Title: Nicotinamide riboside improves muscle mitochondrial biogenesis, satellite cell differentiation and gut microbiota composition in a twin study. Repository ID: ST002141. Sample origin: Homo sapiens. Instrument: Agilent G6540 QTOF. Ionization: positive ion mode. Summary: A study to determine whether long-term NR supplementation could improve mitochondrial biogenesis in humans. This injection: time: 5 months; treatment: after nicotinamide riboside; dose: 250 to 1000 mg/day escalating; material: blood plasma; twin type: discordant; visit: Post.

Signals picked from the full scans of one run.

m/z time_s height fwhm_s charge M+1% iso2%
347.315 183 5.3e2 8 - - -
688.520 183 4.8e2 9 1 41 -
615.485 184 7.5e2 21 - - -
229.199 184 6.3e2 5 - - -
381.342 184 6.2e2 5 - - -
513.421 184 8.5e2 4 - - -
243.134 184 6.0e2 7 - - -
222.113 184 5.0e2 15 - - -
150.113 185 1.0e3 7 - - -
197.128 185 4.7e2 23 - - -
369.347 185 3.8e2 6 - - -
406.327 186 3.9e2 6 - - -
226.180 186 7.5e2 14 - - -
603.533 186 5.2e2 5 - - -
601.470 186 5.0e2 12 - - -
300.205 186 4.4e2 7 - - -
210.160 186 4.4e2 15 - - -
125.938 187 1.1e3 5 - - -
378.326 187 7.1e2 18 - - -
288.290 188 2.1e3 67 - - -
227.171 188 1.1e3 5 - - -
114.055 188 8.6e2 19 - - -
538.539 188 5.0e2 12 - - -
288.084 188 4.8e2 5 - - -
59.060 188 4.5e2 16 - - -
208.134 188 4.3e2 6 - - -
127.935 188 4.2e2 3 - - -
746.561 188 4.1e2 13 - - -
665.460 188 3.8e2 29 - - -
408.330 188 6.7e2 9 - - -
195.148 188 5.6e2 4 - - -
141.103 188 3.8e2 12 - - -
199.130 189 8.2e2 18 - - -
272.234 189 6.6e2 5 - - -
213.194 189 4.4e2 5 - - -
498.404 189 3.9e2 10 - - -
344.231 189 3.8e2 4 - - -
158.964 189 8.3e2 11 - - -
381.342 189 6.4e2 7 - - -
243.208 189 5.8e2 17 - - -
391.284 189 4.7e2 9 - - -
157.133 189 4.7e2 11 - - -
585.478 189 3.9e2 2 - - -
239.148 190 9.0e2 14 - - -
236.937 190 4.5e2 7 - - -
422.348 190 4.3e2 24 - - -
337.143 191 6.0e2 5 - - -
111.091 191 4.4e2 7 - - -
285.295 192 5.9e2 4 - - -
229.196 192 4.2e2 7 - - -
336.313 192 1.1e3 7 - - -
262.253 192 6.5e2 13 - - -
210.159 192 4.8e2 7 - - -
226.105 192 4.8e2 3 - - -
150.127 192 4.1e2 6 - - -
168.123 192 3.9e2 5 - - -
144.102 193 1.9e3 4 - - -
309.299 193 5.6e2 2 - - -
131.163 193 5.1e2 23 - - -
60.080 193 4.8e2 4 - - -
708.497 193 4.3e2 19 - - -
300.202 193 4.0e2 6 - - -
377.326 194 1.2e3 29 - - -
243.287 194 9.3e2 12 - - -
213.196 194 4.5e2 5 - - -
322.287 195 5.2e2 10 - - -
672.525 195 4.6e2 13 - - -
319.286 195 4.2e2 10 - - -
190.912 195 1.0e3 2 - - -
701.410 195 1.0e3 5 1 55 -
234.221 195 6.6e2 5 - - -
358.834 196 1.5e3 2 - - -
778.638 196 8.3e2 3 - - -
274.874 196 8.1e2 2 - - -
266.152 196 7.0e2 5 - - -
442.798 196 7.0e2 2 - - -
422.304 196 6.7e2 10 - - -
466.292 196 6.5e2 5 - - -
526.759 196 5.5e2 3 - - -
281.092 196 5.3e2 9 - - -
290.285 196 4.6e2 11 - - -
376.297 197 8.3e2 3 - - -
203.065 197 7.4e2 11 - - -
170.118 197 4.1e2 5 - - -
189.053 197 9.9e2 6 - - -
546.731 197 7.4e2 7 - - -
183.006 197 7.0e2 5 - - -
192.101 197 3.8e2 2 - - -
1130.461 198 2.3e3 6 - - -
628.691 198 1.9e3 7 - - -
429.298 198 1.6e3 9 - - -
963.537 198 1.1e3 6 - - -
1172.439 198 5.3e2 5 - - -
1341.365 198 5.2e2 5 - - -
1509.284 198 4.5e2 4 - - -
1132.459 199 2.2e3 7 - - -
1214.422 199 2.0e3 6 - - -
1300.384 199 1.9e3 6 - - -
1552.267 199 1.5e3 6 1 63 -
1089.477 199 1.2e3 5 1 79 -
445.294 199 1.1e3 9 - - -
882.574 199 1.1e3 7 - - -
1470.301 199 1.0e3 6 1 33 -
385.274 199 9.3e2 6 - - -
714.651 199 9.3e2 7 - - -
1006.518 199 9.3e2 6 - - -
1174.439 199 9.1e2 4 - - -
798.612 199 8.9e2 7 - - -
1342.363 199 8.0e2 6 1 90 47
575.492 199 7.8e2 10 - - -
1257.404 199 6.9e2 5 1 109 -
1176.441 199 5.9e2 5 - - -
1136.456 199 4.4e2 6 - - -
1004.510 199 4.3e2 4 - - -
1092.469 199 3.9e2 5 - - -
1006.018 199 3.8e2 5 1 72 -
1298.383 199 1.3e3 6 1 69 -
966.537 199 1.3e3 6 - - -
1050.495 199 1.2e3 6 - - -
489.320 199 9.5e2 7 - - -
1466.308 199 9.3e2 6 - - -
561.376 199 6.8e2 8 - - -
922.557 199 6.5e2 5 - - -
1555.265 199 5.5e2 5 - - -
920.563 199 5.2e2 4 - - -
1220.422 199 4.8e2 3 - - -
1593.251 199 4.6e2 5 1 133 -
1342.866 199 4.6e2 4 2 159 -
1089.986 199 4.6e2 4 2 205 -
1384.343 200 1.8e3 7 1 47 64
1382.343 200 1.3e3 6 1 50 -
1131.461 200 1.0e3 5 - - -
591.385 200 9.4e2 9 - - -
548.362 200 7.6e2 7 - - -
460.313 200 7.2e2 9 - - -
53.619 200 5.0e2 4 - - -
126.921 200 4.6e2 4 - - -
621.393 200 4.1e2 5 - - -
968.527 200 4.1e2 5 - - -
374.808 200 2.2e3 7 - - -
1468.304 200 1.7e3 6 1 48 -
473.324 200 1.2e3 8 1 32 -
1047.499 200 1.2e3 5 - - -
533.346 200 9.1e2 7 1 40 -
1301.386 200 9.1e2 6 1 110 -
1215.424 200 9.0e2 6 - - -
376.807 200 8.6e2 7 - - -
1510.289 200 7.7e2 6 1 88 -
543.735 200 7.0e2 7 - - -
1425.326 200 6.0e2 5 - - -
1551.272 200 5.2e2 6 - - -
605.402 200 4.3e2 8 - - -
1216.421 201 2.1e3 7 1 45 57
517.351 201 9.8e2 8 1 38 -
1554.265 201 9.0e2 6 - - -
1133.460 201 8.6e2 6 - - -
577.371 201 7.0e2 8 - - -
1467.305 201 6.9e2 6 - - -
1173.443 201 6.9e2 5 1 107 109
630.687 201 6.7e2 6 - - -
635.414 201 6.7e2 7 - - -
233.079 201 6.5e2 8 - - -
1088.475 201 4.1e2 5 - - -
649.427 201 3.9e2 4 - - -
460.768 202 2.1e3 7 - - -
503.335 202 1.8e3 7 1 27 -
459.308 202 1.8e3 9 - - -
371.257 202 1.7e3 9 1 37 -
1134.457 202 1.2e3 6 - - -
401.266 202 1.2e3 9 - - -
1007.517 202 9.0e2 7 - - -
1049.499 202 7.4e2 6 - - -
462.765 202 6.5e2 7 - - -
1556.263 202 5.3e2 4 - - -
1256.398 202 4.9e2 3 - - -
430.300 202 4.7e2 7 - - -
1472.302 202 4.4e2 5 - - -
461.305 202 4.3e2 6 - - -
66.803 202 4.1e2 4 - - -
547.361 202 1.4e3 7 - - -
385.270 202 1.1e3 5 1 33 -
879.578 202 9.4e2 7 - - -
294.845 202 9.0e2 7 - - -
156.042 203 1.6e3 9 - - -
784.588 203 9.1e2 2 - - -
357.241 203 7.7e2 9 - - -
265.132 203 5.9e2 9 - - -
131.163 203 4.4e2 5 - - -
125.108 204 1.5e3 5 - - -
226.158 204 8.0e2 9 - - -
198.128 205 1.6e3 6 - - -
882.500 205 1.5e3 2 - - -
857.573 205 1.3e3 3 - - -
901.429 205 1.2e3 2 - - -
880.500 205 1.1e3 2 - - -
878.503 205 1.0e3 3 - - -
884.496 205 9.8e2 2 - - -
903.426 205 8.6e2 3 - - -
905.423 205 7.8e2 2 - - -
926.354 205 7.7e2 4 - - -
865.562 205 7.2e2 4 - - -
949.276 205 6.2e2 2 - - -
1229.874 205 6.1e2 2 - - -
628.499 205 3.9e2 5 - - -
1006.078 205 2.1e3 3 - - -
1010.073 205 1.8e3 3 - - -
859.573 205 1.6e3 2 - - -
838.644 205 1.6e3 2 - - -
817.712 205 1.5e3 2 - - -
861.571 205 1.3e3 2 - - -
151.096 205 1.0e3 7 - - -
987.142 205 1.0e3 4 - - -
945.286 205 9.9e2 2 - - -
922.359 205 9.8e2 3 - - -
863.566 205 9.6e2 2 - - -
632.422 205 9.2e2 4 - - -
985.148 205 8.9e2 3 - - -
943.289 205 8.9e2 4 - - -
964.219 205 8.5e2 3 - - -
899.432 205 8.4e2 3 - - -
786.275 205 8.1e2 3 - - -
821.707 205 8.1e2 2 - - -
966.216 205 8.0e2 3 - - -
266.753 205 8.0e2 6 - - -
784.281 205 7.5e2 4 - - -
924.356 205 7.5e2 5 - - -
1002.084 205 7.1e2 3 - - -
962.224 205 7.1e2 3 - - -
920.361 205 6.8e2 3 - - -
798.780 205 6.7e2 4 - - -
706.352 205 6.6e2 4 - - -
782.281 205 6.5e2 4 - - -
968.211 205 6.4e2 4 - - -
1014.065 205 6.4e2 2 - - -
1231.866 205 6.1e2 2 - - -
91.967 205 5.9e2 2 - - -
876.508 205 5.3e2 3 - - -
928.350 205 4.5e2 4 - - -
970.211 205 4.1e2 3 - - -
1233.862 205 4.0e2 2 - - -
334.693 206 2.3e3 5 - - -
959.966 206 1.8e3 3 - - -
116.892 206 1.5e3 4 - - -
486.552 206 1.5e3 5 - - -
484.555 206 1.5e3 6 - - -
1004.080 206 1.5e3 3 - - -
560.485 206 1.3e3 4 - - -
710.346 206 1.3e3 3 - - -
558.488 206 1.2e3 5 - - -
634.418 206 1.1e3 4 - - -
55.989 206 1.1e3 3 - - -
636.415 206 1.0e3 5 - - -
1012.067 206 9.9e2 3 - - -
708.349 206 9.4e2 4 - - -
712.347 206 8.4e2 4 - - -
983.150 206 6.1e2 3 - - -
638.414 206 5.2e2 12 - - -
860.210 206 4.9e2 2 - - -
991.140 206 4.5e2 4 - - -
615.489 206 4.1e2 4 - - -
409.372 206 4.1e2 4 - - -
338.688 206 2.2e3 13 - - -
264.756 206 1.7e3 13 - - -
166.087 206 1.6e3 5 - - -
410.623 206 1.5e3 11 - - -
412.621 206 1.4e3 6 - - -
562.481 206 9.6e2 5 - - -
414.618 206 8.5e2 4 - - -
408.626 206 8.4e2 9 - - -
244.189 206 7.4e2 8 - - -
482.560 206 7.4e2 10 - - -
564.480 206 6.9e2 5 - - -
191.056 206 6.0e2 4 - - -
556.488 206 5.6e2 8 - - -
513.419 206 4.9e2 9 - - -
537.535 206 4.1e2 2 - - -
316.322 206 4.0e2 5 - - -
340.686 207 1.1e3 13 - - -
71.037 209 8.4e2 6 - - -
416.614 209 3.8e2 8 - - -
174.095 210 5.4e2 9 - - -
190.823 210 6.6e2 12 - - -
541.450 210 3.9e2 9 - - -
260.071 211 5.7e2 12 - - -
227.031 211 4.4e2 9 - - -
692.374 211 3.8e2 14 - - -
145.097 212 7.7e2 10 - - -
337.329 212 6.1e2 9 - - -
227.155 212 4.4e2 6 - - -
319.283 212 3.8e2 4 - - -
464.191 213 9.0e2 7 1 28 -
618.445 213 6.9e2 4 - - -
959.966 213 6.4e2 3 - - -
297.243 213 6.2e2 7 - - -
710.347 213 6.1e2 4 - - -
594.162 213 6.1e2 7 1 57 -
162.128 213 5.2e2 4 - - -
334.307 213 4.9e2 11 - - -
546.509 213 4.4e2 6 - - -
1012.078 213 4.3e2 6 - - -
484.403 213 4.0e2 6 - - -
239.149 213 1.1e3 7 - - -
189.058 213 9.8e2 4 - - -
225.035 213 9.6e2 10 - - -
1010.072 213 7.9e2 6 - - -
366.373 213 7.5e2 9 - - -
146.082 213 7.0e2 3 - - -
544.511 213 6.5e2 12 - - -
990.102 213 6.1e2 7 - - -
203.068 213 5.7e2 5 - - -
557.451 213 5.6e2 5 - - -
364.143 213 5.4e2 7 - - -
217.002 213 5.3e2 5 - - -
266.108 213 4.9e2 8 - - -
199.126 213 4.7e2 6 - - -
966.217 213 4.4e2 6 - - -
219.068 213 4.1e2 10 - - -
336.322 214 1.8e3 11 - - -
285.005 214 1.7e3 4 - - -
376.297 214 1.6e3 10 - - -
269.976 214 8.7e2 2 - - -
301.120 214 7.7e2 4 - - -
992.100 214 7.5e2 6 - - -
1004.082 214 7.2e2 4 - - -
322.962 214 7.2e2 3 - - -
180.102 214 5.1e2 6 - - -
381.343 214 5.0e2 4 - - -
497.342 214 4.8e2 8 - - -
320.963 214 4.6e2 2 - - -
367.378 214 3.9e2 6 - - -
283.008 214 1.5e3 6 - - -
276.195 214 1.1e3 14 1 29 -
466.206 214 7.3e2 6 - - -
758.569 214 7.3e2 7 - - -
994.095 214 6.8e2 5 - - -
346.133 214 6.8e2 6 - - -
710.206 214 6.4e2 4 - - -
634.415 214 5.3e2 7 - - -
1006.076 214 5.2e2 6 - - -
497.422 214 5.1e2 6 - - -
251.156 214 4.8e2 7 - - -
620.446 214 4.8e2 3 - - -
782.569 214 4.7e2 10 - - -
676.679 214 4.0e2 8 - - -
988.101 214 3.8e2 7 - - -
158.067 215 1.8e3 10 - - -
312.154 215 1.1e3 8 - - -
470.579 215 8.8e2 13 - - -
378.326 215 6.8e2 6 - - -
542.513 215 5.9e2 10 - - -
435.179 215 5.7e2 9 - - -
547.402 215 5.4e2 9 - - -
310.132 215 5.1e2 4 - - -
338.145 215 4.9e2 10 - - -
976.133 215 4.5e2 5 - - -
258.099 215 4.5e2 7 - - -
696.367 215 4.2e2 6 - - -
157.170 215 3.9e2 9 - - -
496.340 216 1.2e3 10 - - -
312.158 216 9.5e2 13 - - -
244.787 216 9.4e2 6 - - -
408.180 216 8.7e2 9 - - -
122.081 216 8.1e2 15 - - -
234.222 216 6.0e2 17 - - -
266.224 216 5.1e2 8 - - -
292.900 216 4.9e2 5 - - -
195.186 216 4.4e2 10 - - -
474.573 216 4.1e2 6 - - -
273.736 216 4.0e2 5 - - -
214.181 216 4.0e2 4 - - -
168.124 216 3.8e2 4 - - -
468.582 216 1.1e3 12 - - -
394.648 216 9.7e2 10 - - -
243.134 216 9.3e2 7 - - -
391.288 216 7.0e2 7 - - -
675.677 216 6.3e2 8 - - -
275.736 216 5.8e2 7 - - -
798.778 216 4.6e2 14 - - -
308.117 216 4.4e2 4 - - -
133.076 216 4.4e2 4 - - -
290.105 216 4.1e2 10 - - -
663.453 217 1.8e3 31 - - -
469.392 217 9.5e2 10 - - -
244.192 217 9.5e2 15 - - -
246.783 217 9.0e2 12 - - -
170.854 217 7.3e2 13 - - -
318.719 217 7.2e2 12 - - -
396.646 217 6.0e2 15 - - -
322.281 217 5.2e2 6 - - -
210.160 217 5.1e2 10 - - -
347.314 217 5.0e2 12 - - -
522.355 217 4.7e2 8 - - -
466.584 217 4.2e2 9 - - -
350.326 217 2.1e3 64 - - -
472.576 217 6.2e2 15 - - -
363.311 217 5.7e2 10 - - -
428.383 217 5.7e2 27 - - -
796.784 217 5.6e2 9 - - -
392.652 217 4.7e2 6 - - -
346.071 217 4.7e2 8 - - -
